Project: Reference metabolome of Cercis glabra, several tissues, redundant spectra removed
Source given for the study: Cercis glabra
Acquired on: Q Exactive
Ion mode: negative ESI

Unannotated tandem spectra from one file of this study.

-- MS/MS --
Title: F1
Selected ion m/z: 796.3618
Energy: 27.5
ProductMz | I
61.9883 | 100

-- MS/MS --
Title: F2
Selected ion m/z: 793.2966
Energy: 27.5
ProductMz | I
116.9287 | 100
116.9727 | 9
99.9259 | 8
117.0196 | 2

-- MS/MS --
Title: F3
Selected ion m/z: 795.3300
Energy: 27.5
ProductMz | I
88.9882 | 100
60.9932 | 20
209.1199 | 2

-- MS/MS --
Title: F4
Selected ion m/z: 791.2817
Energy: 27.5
ProductMz | I
116.9287 | 100
99.9259 | 7
117.0195 | 4
73.0296 | 2

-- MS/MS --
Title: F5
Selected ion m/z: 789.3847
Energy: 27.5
ProductMz | I
61.9883 | 100
209.1186 | 42
307.1923 | 21
789.3889 | 19
753.4097 | 18
78.9591 | 15
227.1301 | 8
543.2814 | 7
289.1800 | 6
735.4018 | 5
717.3812 | 5
634.7972 | 5
697.3575 | 5
130.0378 | 4

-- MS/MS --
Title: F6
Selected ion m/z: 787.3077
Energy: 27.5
ProductMz | I
96.9601 | 100
78.9590 | 8
61.9883 | 3
209.1183 | 2

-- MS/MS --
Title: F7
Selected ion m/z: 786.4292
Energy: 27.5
ProductMz | I
61.9883 | 100
209.1183 | 2

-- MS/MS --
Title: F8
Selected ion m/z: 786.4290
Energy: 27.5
ProductMz | I
61.9883 | 100

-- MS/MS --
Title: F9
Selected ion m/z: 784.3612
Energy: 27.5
ProductMz | I
61.9883 | 100

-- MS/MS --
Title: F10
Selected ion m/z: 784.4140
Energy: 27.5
ProductMz | I
61.9884 | 100

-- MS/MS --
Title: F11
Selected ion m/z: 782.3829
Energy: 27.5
ProductMz | I
61.9883 | 100
209.1188 | 5
71.0138 | 2
210.1223 | 2

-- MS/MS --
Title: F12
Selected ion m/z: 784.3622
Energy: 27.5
ProductMz | I
61.9884 | 100

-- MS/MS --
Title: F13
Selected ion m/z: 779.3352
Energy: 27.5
ProductMz | I
88.9881 | 100
60.9932 | 21

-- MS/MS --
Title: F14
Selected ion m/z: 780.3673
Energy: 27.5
ProductMz | I
61.9884 | 100
209.1181 | 3

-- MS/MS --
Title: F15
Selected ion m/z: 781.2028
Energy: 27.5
ProductMz | I
96.9697 | 100
78.9591 | 45
439.0866 | 22

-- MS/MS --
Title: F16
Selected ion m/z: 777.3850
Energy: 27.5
ProductMz | I
197.1190 | 100
92.1086 | 26
307.1922 | 25
723.3909 | 22
209.1187 | 18
777.3769 | 17
300.2657 | 15
639.6032 | 14
61.9883 | 14
497.5318 | 13
192.0744 | 13
201.0210 | 13
174.1666 | 12

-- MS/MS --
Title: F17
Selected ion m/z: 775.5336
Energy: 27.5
ProductMz | I
61.9883 | 100

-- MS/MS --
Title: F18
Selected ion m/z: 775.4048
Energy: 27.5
ProductMz | I
211.1336 | 100
96.9602 | 73
78.9591 | 65
116.9287 | 61
176.0322 | 59
278.2529 | 57
169.8216 | 51
75.0884 | 47

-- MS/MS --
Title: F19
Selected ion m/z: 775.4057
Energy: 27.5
ProductMz | I
209.1188 | 100
293.2129 | 69
775.4078 | 43
227.1300 | 20
445.2086 | 17
253.0938 | 12
169.1241 | 5
78.9591 | 5
152.9954 | 5
116.9287 | 4
83.0505 | 4
235.0811 | 4
71.0140 | 4
275.2018 | 4

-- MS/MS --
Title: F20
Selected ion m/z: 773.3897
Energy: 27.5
ProductMz | I
293.2127 | 100
207.1028 | 33
737.4139 | 27
352.1646 | 15
448.4995 | 15
291.1968 | 15
231.2640 | 14
56.0751 | 13

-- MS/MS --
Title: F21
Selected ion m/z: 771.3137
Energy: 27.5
ProductMz | I
96.9601 | 100
78.9591 | 9
61.9883 | 4

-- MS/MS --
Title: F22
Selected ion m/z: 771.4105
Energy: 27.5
ProductMz | I
92.1010 | 100
771.4167 | 71
293.2123 | 56
113.0250 | 55
171.1027 | 46
71.0141 | 39
148.8848 | 39
61.9886 | 38
191.0613 | 35

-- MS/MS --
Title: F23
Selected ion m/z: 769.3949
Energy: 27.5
ProductMz | I
59.0139 | 100
61.9884 | 43
223.1335 | 24
197.1190 | 16
265.1975 | 12
112.9930 | 12
57.9988 | 10

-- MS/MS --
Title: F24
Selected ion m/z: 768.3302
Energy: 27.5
ProductMz | I
61.9883 | 100

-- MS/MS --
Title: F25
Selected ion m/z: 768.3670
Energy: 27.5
ProductMz | I
61.9884 | 100
209.1191 | 2

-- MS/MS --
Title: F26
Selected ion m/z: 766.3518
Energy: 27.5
ProductMz | I
61.9883 | 100

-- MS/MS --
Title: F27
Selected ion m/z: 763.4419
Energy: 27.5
ProductMz | I
281.2494 | 100
255.2329 | 25
227.1281 | 24
153.1897 | 21
247.7366 | 21
158.1087 | 21
130.9606 | 19

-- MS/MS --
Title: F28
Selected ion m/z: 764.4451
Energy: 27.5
ProductMz | I
61.9883 | 100
255.2334 | 3
256.2353 | 2

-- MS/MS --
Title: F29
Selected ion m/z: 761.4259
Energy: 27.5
ProductMz | I
88.9492 | 100
87.6003 | 97
137.6426 | 96
73.1545 | 93

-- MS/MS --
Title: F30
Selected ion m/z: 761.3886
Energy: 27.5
ProductMz | I
197.1187 | 100
309.2073 | 44
725.4228 | 41
291.1973 | 35
61.9884 | 33
59.0140 | 30
411.3674 | 27
143.8189 | 27
245.7267 | 25
654.9422 | 24

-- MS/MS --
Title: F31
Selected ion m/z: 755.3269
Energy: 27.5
ProductMz | I
61.9883 | 100
96.9602 | 65
225.1135 | 62
207.1033 | 50
163.1125 | 23
209.1184 | 22
687.3230 | 21
92.1005 | 20
719.3417 | 14
243.1245 | 13
655.6840 | 12
227.1309 | 12
181.1224 | 11
148.1301 | 9

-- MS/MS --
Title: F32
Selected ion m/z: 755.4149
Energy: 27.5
ProductMz | I
116.9287 | 100
117.9285 | 37
61.9884 | 22
118.9269 | 21
241.0957 | 17

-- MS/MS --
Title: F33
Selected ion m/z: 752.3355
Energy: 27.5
ProductMz | I
61.9884 | 100

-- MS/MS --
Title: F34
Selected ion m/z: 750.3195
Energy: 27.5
ProductMz | I
61.9883 | 100

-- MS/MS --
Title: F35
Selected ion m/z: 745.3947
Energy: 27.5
ProductMz | I
449.0505 | 100
116.9288 | 43
253.0509 | 36
674.7646 | 31
487.0868 | 30
135.1077 | 25
462.5133 | 25

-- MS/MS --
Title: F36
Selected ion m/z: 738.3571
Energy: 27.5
ProductMz | I
61.9883 | 100
209.1185 | 2

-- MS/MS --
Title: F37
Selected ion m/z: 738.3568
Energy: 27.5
ProductMz | I
61.9883 | 100

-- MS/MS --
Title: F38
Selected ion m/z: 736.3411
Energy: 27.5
ProductMz | I
61.9883 | 100
209.1183 | 2

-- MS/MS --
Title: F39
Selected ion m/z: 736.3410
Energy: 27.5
ProductMz | I
61.9883 | 100

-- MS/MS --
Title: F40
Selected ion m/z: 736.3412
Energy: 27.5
ProductMz | I
61.9883 | 100

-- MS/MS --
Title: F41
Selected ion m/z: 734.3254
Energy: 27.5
ProductMz | I
61.9884 | 100

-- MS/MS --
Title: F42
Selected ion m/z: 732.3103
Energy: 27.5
ProductMz | I
61.9884 | 100

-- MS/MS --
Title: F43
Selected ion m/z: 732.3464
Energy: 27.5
ProductMz | I
61.9884 | 100
431.1147 | 6
209.1187 | 4

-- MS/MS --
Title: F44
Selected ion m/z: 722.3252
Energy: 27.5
ProductMz | I
61.9884 | 100

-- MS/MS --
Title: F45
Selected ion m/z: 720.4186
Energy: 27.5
ProductMz | I
61.9883 | 100

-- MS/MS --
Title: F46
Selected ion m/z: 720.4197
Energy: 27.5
ProductMz | I
61.9884 | 100
209.1188 | 3

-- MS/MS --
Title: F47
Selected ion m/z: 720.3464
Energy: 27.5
ProductMz | I
61.9884 | 100

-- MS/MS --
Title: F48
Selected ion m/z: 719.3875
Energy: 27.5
ProductMz | I
211.1344 | 100
61.9883 | 94
197.1188 | 34
207.1027 | 33
239.1298 | 29
273.1722 | 24
227.1290 | 13
59.0139 | 13
253.0929 | 12
163.1128 | 10
209.1182 | 9
183.1391 | 5
71.0139 | 5
89.0248 | 5

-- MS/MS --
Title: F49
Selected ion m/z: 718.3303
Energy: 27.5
ProductMz | I
61.9884 | 100

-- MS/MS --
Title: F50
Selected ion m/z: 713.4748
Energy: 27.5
ProductMz | I
713.4749 | 100
677.4988 | 3
125.0244 | 1

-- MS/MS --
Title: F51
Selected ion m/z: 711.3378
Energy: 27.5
ProductMz | I
209.1190 | 100
197.1184 | 65
211.1338 | 63
711.3395 | 61
344.8807 | 16
59.0140 | 15
645.5798 | 14
568.8925 | 14
597.3779 | 13
305.6982 | 13
182.1124 | 13
109.1124 | 13
75.0075 | 12

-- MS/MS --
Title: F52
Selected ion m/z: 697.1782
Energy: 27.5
ProductMz | I
59.0138 | 100
121.0297 | 3
92.1040 | 3

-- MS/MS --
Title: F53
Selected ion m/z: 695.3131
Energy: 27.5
ProductMz | I
59.0139 | 100
695.3132 | 26
78.9590 | 5

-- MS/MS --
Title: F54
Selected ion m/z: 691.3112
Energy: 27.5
ProductMz | I
209.1184 | 100
78.9592 | 34
61.9883 | 16
152.9959 | 14
691.3192 | 13
59.0139 | 9
566.1873 | 9
449.4109 | 9
664.6153 | 9
128.9506 | 8
250.9678 | 8
536.0447 | 8
52.0546 | 6
61.9367 | 6

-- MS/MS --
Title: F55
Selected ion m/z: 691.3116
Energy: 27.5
ProductMz | I
209.1185 | 100
381.1709 | 19
152.9961 | 17
211.1344 | 17
207.1024 | 10
78.9591 | 10
655.3372 | 9
352.1329 | 9
445.2112 | 7
59.0139 | 7
637.3240 | 7
309.2070 | 6
355.8590 | 6
227.1299 | 6

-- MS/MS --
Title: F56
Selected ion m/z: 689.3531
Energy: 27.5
ProductMz | I
397.1378 | 100
689.3533 | 88
125.0241 | 27
61.9883 | 25
653.3954 | 24
255.2343 | 23
413.9503 | 23
110.0237 | 21
137.9788 | 18
51.0399 | 15

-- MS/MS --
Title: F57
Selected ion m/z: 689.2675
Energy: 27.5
ProductMz | I
119.0503 | 100
163.0402 | 75
325.0935 | 9

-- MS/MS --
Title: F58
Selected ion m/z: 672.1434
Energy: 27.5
ProductMz | I
300.0280 | 100
609.1474 | 72
271.0254 | 61
255.0304 | 30
301.0355 | 21
151.0039 | 11
243.0303 | 11
178.9987 | 4
125.0244 | 3
107.0143 | 3
169.0146 | 3
254.0231 | 3
272.0339 | 3

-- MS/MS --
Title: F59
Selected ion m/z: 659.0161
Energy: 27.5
ProductMz | I
217.0033 | 100
59.0138 | 81
374.9928 | 33
174.9925 | 32
359.0152 | 22
201.0260 | 20
517.0042 | 6
132.9820 | 3
343.0379 | 3

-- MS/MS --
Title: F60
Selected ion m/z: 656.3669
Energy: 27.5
ProductMz | I
61.9884 | 100
